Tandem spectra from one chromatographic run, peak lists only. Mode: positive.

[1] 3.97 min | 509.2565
509.256 100
463.254 5

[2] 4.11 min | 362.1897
362.191 100
301.096 44
177.111 50

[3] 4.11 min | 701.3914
701.393 100

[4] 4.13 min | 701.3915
701.391 100

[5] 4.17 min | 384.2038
384.206 100
383.181 10

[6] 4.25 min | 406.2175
406.216 100
404.202 21

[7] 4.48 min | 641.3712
641.370 100

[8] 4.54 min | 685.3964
685.397 100

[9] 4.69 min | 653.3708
653.372 100
611.327 5

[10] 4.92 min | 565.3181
565.320 100
243.118 3

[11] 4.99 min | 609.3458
609.344 100
147.045 7
133.086 7

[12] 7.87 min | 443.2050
443.204 100
363.242 4
142.938 20

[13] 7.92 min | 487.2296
487.230 100
437.197 5
419.176 7
407.276 4
368.282 3
367.281 8
365.149 4
142.937 14
133.084 7
124.991 3

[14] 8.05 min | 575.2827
575.284 100
456.330 8
455.335 11
133.088 4

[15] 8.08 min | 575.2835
575.282 100
455.334 14

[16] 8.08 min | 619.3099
619.309 100
617.366 3
539.349 3
500.358 5
499.358 11
239.085 3

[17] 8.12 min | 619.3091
619.309 100
617.367 2
500.357 2
499.359 8

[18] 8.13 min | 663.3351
663.336 100
661.399 2
563.403 1
561.405 1
544.388 2
543.389 5

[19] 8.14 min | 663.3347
663.335 100
661.391 1
563.399 2
561.406 1
545.383 1
544.391 2
543.386 6
287.146 1
283.109 1

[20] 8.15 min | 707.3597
707.360 100
607.436 4
606.431 2
605.428 2
587.410 4

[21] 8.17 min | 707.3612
707.362 100
705.411 2
607.429 3
606.422 2
605.424 2
588.421 1
587.410 4
133.088 1

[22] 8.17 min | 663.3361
663.335 100
544.386 5
543.385 7

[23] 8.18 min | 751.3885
751.388 100
651.458 4
650.462 3
632.439 3
631.450 3

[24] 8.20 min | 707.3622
707.362 100
607.431 6
587.410 4

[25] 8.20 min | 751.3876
751.387 100
651.453 4
631.444 4

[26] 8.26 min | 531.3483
531.349 100
529.369 3

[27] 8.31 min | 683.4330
683.434 100
605.412 4

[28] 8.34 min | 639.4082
639.409 100

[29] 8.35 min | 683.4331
683.433 100

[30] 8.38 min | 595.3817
595.381 100
509.268 3

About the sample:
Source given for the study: Homo sapiens
Mass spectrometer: maXis
Material: child mattress dust
Health: no asthma
Dataset: Mattress Dust
Tags: asthma
